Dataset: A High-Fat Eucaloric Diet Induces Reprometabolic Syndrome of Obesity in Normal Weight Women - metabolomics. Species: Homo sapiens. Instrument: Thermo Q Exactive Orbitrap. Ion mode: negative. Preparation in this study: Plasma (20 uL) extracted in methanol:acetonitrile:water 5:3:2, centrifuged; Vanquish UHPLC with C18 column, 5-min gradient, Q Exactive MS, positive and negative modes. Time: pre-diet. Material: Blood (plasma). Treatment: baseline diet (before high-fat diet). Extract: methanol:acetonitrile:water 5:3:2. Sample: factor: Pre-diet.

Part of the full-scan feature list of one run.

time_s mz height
74 107.049 3.2e4
74 145.051 3.1e4
74 116.961 3.1e4
74 197.903 2.9e4
74 196.905 2.1e4
74 131.035 1.9e4
74 198.052 1.4e4
74 207.105 1.3e4
74 207.077 1.2e4
74 155.009 1.1e4
74 174.933 1.1e4
74 188.006 1.3e4
74 115.002 1.7e4
75 79.956 1.7e4
75 176.046 1.3e4
75 94.003 3.0e4
75 237.007 2.6e4
75 156.004 2.3e4
75 118.013 2.2e4
75 215.914 1.3e4
76 139.014 3.1e4
76 104.017 1.8e4
76 87.027 1.5e4
76 219.963 1.4e4
76 189.010 1.3e4
76 154.946 2.3e5
76 173.957 2.0e5
76 99.027 2.3e4
76 115.002 1.5e4
79 149.060 3.5e4
79 110.974 2.9e4
81 145.024 1.7e4
81 116.932 4.7e4
81 115.002 1.6e4
82 116.924 4.6e4
82 272.883 9.6e4
82 113.071 1.8e4
82 137.054 1.5e4
82 141.066 1.3e4
82 314.928 1.3e4
82 194.939 1.5e5
82 254.961 8.4e4
82 152.938 8.0e4
82 138.909 6.5e4
82 178.962 5.1e4
82 97.003 5.1e4
82 118.941 4.2e4
82 197.054 3.3e4
82 234.932 2.8e4
82 90.008 2.6e4
82 136.969 2.4e4
82 254.907 2.4e4
82 273.883 2.0e4
82 230.916 1.9e4
82 155.070 1.9e4
82 236.912 1.7e4
82 256.846 1.6e4
82 195.939 1.5e4
82 121.003 1.4e4
82 196.936 1.4e4
82 219.077 1.3e4
82 80.000 1.2e4
82 185.118 1.2e4
82 117.931 1.2e4
83 156.920 9.3e4
83 166.957 3.3e4
83 174.920 2.3e4
83 220.913 1.5e4
83 234.898 1.3e4
83 100.984 1.4e5
83 200.944 5.5e4
83 182.988 3.0e4
84 162.959 2.3e5
84 176.983 1.9e5
84 156.954 1.5e5
84 240.945 1.4e5
84 228.932 1.3e5
84 188.939 9.7e4
84 204.970 8.5e4
84 178.902 5.4e4
84 198.965 5.2e4
84 168.972 4.8e4
84 262.928 4.5e4
84 180.926 4.3e4
84 122.966 4.1e4
84 294.904 3.8e4
84 222.927 3.3e4
84 300.912 2.9e4
84 270.943 2.9e4
84 244.875 2.6e4
84 272.922 1.9e4
84 276.943 1.7e4
84 322.949 1.7e4
84 206.950 1.5e4
84 241.945 1.4e4
84 242.942 1.4e4
84 184.949 2.3e5
84 100.998 1.3e5
84 256.927 1.1e5
84 163.967 5.1e4
84 296.920 4.2e4
84 144.974 4.1e4
84 308.933 3.2e4
84 224.942 2.8e4
84 99.990 2.2e4
84 124.982 1.6e4
84 248.914 1.5e4
84 118.950 1.5e4
84 164.977 1.5e4
84 290.915 1.2e4
85 190.954 3.5e5
85 230.955 1.2e5
85 206.898 8.9e4
85 150.961 5.1e4
85 252.938 4.8e4
85 208.921 3.5e4
85 164.956 2.4e4
85 246.890 2.3e4
85 230.947 2.1e4
85 338.930 2.1e4
85 186.929 2.0e4
85 364.907 1.9e4
85 142.948 1.6e4
85 217.966 1.3e4
85 258.943 2.6e5
85 232.965 1.6e5
85 102.955 1.3e5
85 324.915 9.4e4
85 184.915 7.9e4
85 232.925 7.6e4
85 340.946 5.7e4
85 272.958 4.7e4
85 244.971 4.7e4
85 298.943 3.1e4
85 330.915 3.0e4
85 276.909 2.4e4
85 320.925 2.1e4
85 344.896 2.1e4
85 398.903 2.0e4
85 406.918 1.9e4
85 376.921 1.7e4
85 115.000 1.5e4
85 390.883 1.3e4
85 354.925 4.0e5
85 326.930 2.0e5
85 300.953 1.5e5
85 394.918 1.2e5
85 128.979 1.2e5
85 462.905 1.0e5
85 392.902 6.9e4
85 274.886 5.1e4
85 104.952 5.1e4
85 408.933 4.6e4
85 460.890 4.4e4
85 278.924 2.2e4
85 466.890 2.2e4
85 158.006 2.0e4
85 432.895 1.9e4
85 366.931 1.9e4
85 170.943 1.6e4
85 330.943 1.4e4
85 176.046 1.3e4
86 342.873 2.8e4
86 357.944 1.9e4
86 229.019 3.9e4
86 542.893 1.8e4
86 568.870 1.5e4
86 574.882 1.3e4
87 422.913 2.5e5
87 490.900 2.2e5
87 424.929 1.3e5
87 530.893 7.5e4
87 596.865 5.0e4
87 476.921 4.9e4
87 544.909 4.8e4
87 528.877 4.5e4
87 126.995 3.5e4
87 492.916 3.5e4
87 664.852 3.4e4
87 610.880 3.0e4
87 289.957 2.6e4
87 800.827 2.0e4
87 636.858 1.7e4
87 331.959 1.5e4
87 302.969 4.2e5
87 356.941 2.8e5
87 370.956 2.1e5
87 368.941 2.0e5
87 436.928 1.7e5
87 558.888 1.5e5
87 598.880 7.2e4
87 171.002 6.7e4
87 141.010 5.1e4
87 158.990 4.9e4
87 666.867 4.0e4
87 129.975 3.4e4
87 157.011 3.2e4
87 93.990 2.2e4
87 290.949 2.0e4
87 131.035 2.0e4
87 221.969 1.9e4
87 154.995 1.3e4
87 384.936 3.6e5
87 166.993 3.4e5
87 234.981 2.9e5
87 466.939 2.6e5
87 504.916 1.7e5
87 452.923 1.7e5
87 534.926 1.4e5
87 384.972 1.4e5
87 572.903 1.2e5
87 438.944 1.2e5
87 640.891 1.0e5
87 626.875 9.7e4
87 520.910 9.0e4
87 694.863 6.5e4
87 588.898 5.3e4
87 612.896 4.6e4
87 506.932 3.8e4
87 506.874 3.4e4
87 732.840 3.3e4
87 238.932 2.6e4
87 68.994 2.5e4
87 304.927 2.4e4
87 438.887 2.4e4
87 746.856 2.3e4
87 574.862 2.3e4
87 306.919 2.3e4
87 140.979 2.2e4
87 656.886 2.1e4
87 434.918 2.1e4
87 166.011 2.0e4
87 844.855 2.0e4
87 516.896 1.8e4
87 468.897 1.8e4
87 760.870 1.6e4
88 398.951 4.0e5
88 316.985 2.6e5
88 382.956 1.2e5
88 518.931 1.0e5
88 450.944 9.6e4
88 586.919 9.4e4
88 452.960 8.8e4
88 602.914 8.6e4
88 708.879 7.7e4
88 654.907 7.5e4
88 722.894 6.3e4
88 314.969 4.6e4
88 670.904 3.3e4
88 199.069 3.1e4
88 680.883 2.9e4
88 678.868 2.6e4
88 520.947 2.6e4
88 626.911 2.2e4
88 656.863 1.9e4
88 372.915 1.8e4
88 776.866 4.1e4
88 790.882 3.6e4
88 520.890 2.4e4
88 724.851 1.8e4
88 538.910 1.6e4
88 694.897 1.2e4
89 126.994 5.6e4
89 588.877 2.3e4
89 558.922 2.1e4
89 616.930 1.0e5
89 399.955 3.9e4
89 684.919 3.5e4
89 858.867 2.6e4
89 452.903 2.4e4
89 670.880 2.2e4
89 872.885 2.2e4
89 640.927 1.9e4
89 804.898 3.6e4
89 602.893 1.9e4
90 532.947 9.4e4
90 600.935 8.0e4
90 466.975 6.4e4
90 736.910 5.1e4
90 698.935 4.3e4
90 462.950 3.2e4
90 631.949 3.1e4
90 534.962 2.3e4
90 398.930 2.0e4
90 668.923 6.9e4
90 464.960 6.3e4
90 764.941 4.6e4
90 794.954 3.3e4
90 246.981 2.9e4
90 386.930 2.1e4
91 480.954 3.4e5
91 331.000 2.4e5
91 248.997 2.0e5
91 548.942 1.9e5
91 630.946 1.4e5
91 546.963 7.9e4
91 614.950 7.6e4
91 712.950 6.7e4
91 480.991 6.5e4
91 696.954 6.4e4
91 682.938 5.8e4
91 750.926 5.4e4
91 818.913 3.4e4
91 476.965 3.3e4
91 832.929 3.1e4
91 258.987 3.0e4
91 277.987 2.3e4
91 886.901 2.2e4
91 394.962 2.2e4
91 510.991 2.0e4
91 328.985 1.8e4
91 562.957 2.9e5
91 644.961 2.4e5
91 141.010 1.5e5
91 126.995 1.3e5
91 398.988 1.3e5
91 413.003 8.8e4
91 726.966 8.6e4
91 396.972 7.5e4
91 591.993 6.6e4
91 577.977 5.5e4
91 628.966 5.2e4
91 141.007 4.5e4
91 778.956 4.4e4
91 710.969 4.1e4
91 822.983 4.0e4
91 846.945 3.9e4
91 808.968 3.9e4
91 346.984 3.7e4
91 410.988 3.5e4
91 443.004 3.5e4
91 264.981 3.3e4
91 780.939 3.3e4
91 792.972 3.1e4
91 326.975 3.0e4
91 860.959 2.8e4
91 312.959 2.6e4
91 490.981 2.3e4
91 448.934 2.0e4
91 741.983 1.7e4
92 642.982 2.4e4
92 900.914 2.0e4
92 66.008 1.4e4
92 100.998 1.1e5
92 492.991 1.7e4
92 574.994 1.6e4
93 181.009 3.6e5
93 658.977 2.4e5
93 127.995 1.4e5
93 660.936 1.0e5
93 740.981 8.9e4
93 478.975 5.3e4
93 560.978 4.5e4
93 836.998 4.0e4
93 211.008 3.7e4
93 113.992 3.0e4
93 594.947 3.0e4
93 783.027 2.5e4
93 766.898 2.4e4
93 727.967 2.3e4
93 108.005 2.2e4
93 156.066 1.9e4
93 65.666 1.7e4
93 724.985 1.6e4
93 340.990 1.6e4
93 590.989 3.9e5
93 576.973 3.7e5
93 605.005 3.5e5
93 672.993 2.2e5
93 619.020 2.2e5
93 551.033 1.8e5
93 687.008 1.5e5
93 674.951 1.3e5
93 113.980 1.3e5
93 701.023 8.6e4
93 754.996 7.2e4
93 633.036 6.6e4
93 413.971 5.7e4
93 756.954 5.6e4
93 769.011 4.9e4
93 495.007 4.4e4
93 82.002 4.1e4
93 67.986 4.1e4
93 810.925 3.7e4
93 728.923 3.7e4
93 838.957 3.1e4
93 824.941 3.1e4
93 116.971 2.9e4
93 332.968 2.7e4
93 703.985 2.6e4
93 133.051 2.5e4
93 196.992 2.4e4
93 98.043 2.4e4
93 684.895 2.2e4
93 126.055 2.1e4
93 558.968 2.0e4
93 137.054 1.7e4
93 109.985 4.7e4
93 715.039 2.8e4
93 852.972 2.6e4
